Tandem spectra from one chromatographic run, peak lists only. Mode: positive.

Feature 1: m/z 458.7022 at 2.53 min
mass/charge,INTENSITY
139.0505,28.44
163.9426,15.31
174.0761,31.25
191.0395,16.25
199.0570,27.20
204.1052,18.75
211.1489,18.43
250.1086,13.75
263.1454,100.00
278.2300,15.62
309.0779,23.75
319.9374,23.12
341.3233,12.50
360.1756,34.06
416.0673,26.25

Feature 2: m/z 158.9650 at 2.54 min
mass/charge,INTENSITY
117.0878,30.00
128.9580,26.00
153.9533,100.00

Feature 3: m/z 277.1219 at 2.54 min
mass/charge,INTENSITY
120.0798,93.60
166.0851,22.56
171.1251,25.93
203.1144,16.83
204.1222,22.56
212.1691,23.57
223.1380,23.90
230.1207,26.61
231.1135,26.93
241.1292,22.90
249.1034,15.49
250.0358,26.93
252.9804,16.50
255.0598,21.55
255.2098,8.42
258.1635,9.77
259.1046,25.59
271.9318,28.61
277.1245,100.00

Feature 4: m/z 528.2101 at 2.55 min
mass/charge,INTENSITY
86.0604,2.52
98.0630,6.95
140.0707,8.10
141.0746,4.93
155.0858,2.64
158.0879,4.90
160.0439,8.51
176.0696,7.86
176.0927,7.18
194.0753,4.06
194.1035,19.80
217.0623,6.59
273.1227,6.87
335.0988,4.78
351.1563,100.00
352.1592,21.15
353.1113,6.75
369.1636,41.53
370.1671,6.03
371.1766,5.72
510.1925,4.30
512.1823,2.84

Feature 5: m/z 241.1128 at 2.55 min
mass/charge,INTENSITY
84.0798,22.55
85.0960,9.63
91.0562,7.17
114.0375,37.70
120.0757,8.09
122.0295,10.76
129.1016,20.08
130.0920,7.28
143.0623,16.30
145.0896,7.89
145.1669,10.04
147.1153,14.65
148.0797,7.68
160.0445,100.00
161.0487,19.87
177.0990,8.09
203.0779,8.20
204.0884,11.47
204.1352,15.27
218.1089,13.32
220.0372,24.07
241.1102,18.33

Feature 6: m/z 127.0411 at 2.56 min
mass/charge,INTENSITY
127.0392,100.00

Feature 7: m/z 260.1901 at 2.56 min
mass/charge,INTENSITY
161.0380,51.11
235.9698,100.00
258.1747,82.95

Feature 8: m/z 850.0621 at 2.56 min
mass/charge,INTENSITY
173.0418,11.92
227.1240,11.92
260.1547,9.18
294.1085,9.18
319.9390,13.01
325.9307,16.16
356.0890,12.88
367.0589,8.76
388.9811,12.05
414.9242,9.31
452.8603,9.86
538.6959,9.31
602.2841,11.23
630.3067,8.76
675.9753,10.27
767.6343,16.44
807.9946,100.00
808.9985,14.79
816.9641,8.50
818.1462,8.36
846.3781,9.45
850.0634,16.16

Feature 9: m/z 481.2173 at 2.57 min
mass/charge,INTENSITY
84.0880,8.91
118.9843,6.00
130.0917,5.10
131.0828,4.58
143.1191,6.97
147.1133,36.52
152.0678,4.64
158.1292,6.52
160.0422,9.03
174.0649,5.81
177.1060,4.71
217.0664,8.78
219.0523,5.48
220.0409,8.13
267.1261,5.16
277.1562,5.36
295.1416,5.22
322.1769,35.82
323.1791,7.10
338.1146,4.97
445.1588,6.45
481.2146,100.00

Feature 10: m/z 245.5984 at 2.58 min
mass/charge,INTENSITY
91.0566,48.36
114.0384,37.55
156.0790,100.00
160.0443,92.97
186.9811,30.05
195.0854,24.41
198.0509,49.76
217.0671,24.88
231.0929,46.48

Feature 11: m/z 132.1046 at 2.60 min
mass/charge,INTENSITY
86.0978,40.87
112.0199,10.97
113.9657,13.51
114.0717,10.81
132.1016,100.00

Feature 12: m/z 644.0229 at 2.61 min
mass/charge,INTENSITY
175.1263,54.82
227.0672,50.00
269.1213,72.11
319.0517,61.55
365.2062,54.82
376.9657,34.61
377.0192,78.87
386.3756,70.21
415.1622,46.16
471.1462,35.57
477.2568,43.27
504.6905,39.43
514.9655,36.55
546.9836,36.55
567.3414,40.39
581.9288,44.23
625.2880,81.75
626.1929,37.50
638.2003,69.23
639.6202,19.23
642.1485,100.00

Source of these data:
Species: Homo sapiens
Acquired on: maXis
Preparation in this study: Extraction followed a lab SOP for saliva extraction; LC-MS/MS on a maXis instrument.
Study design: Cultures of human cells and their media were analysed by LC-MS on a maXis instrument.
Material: cell culture
Method: maXis
Data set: Human cell cultures
Accession: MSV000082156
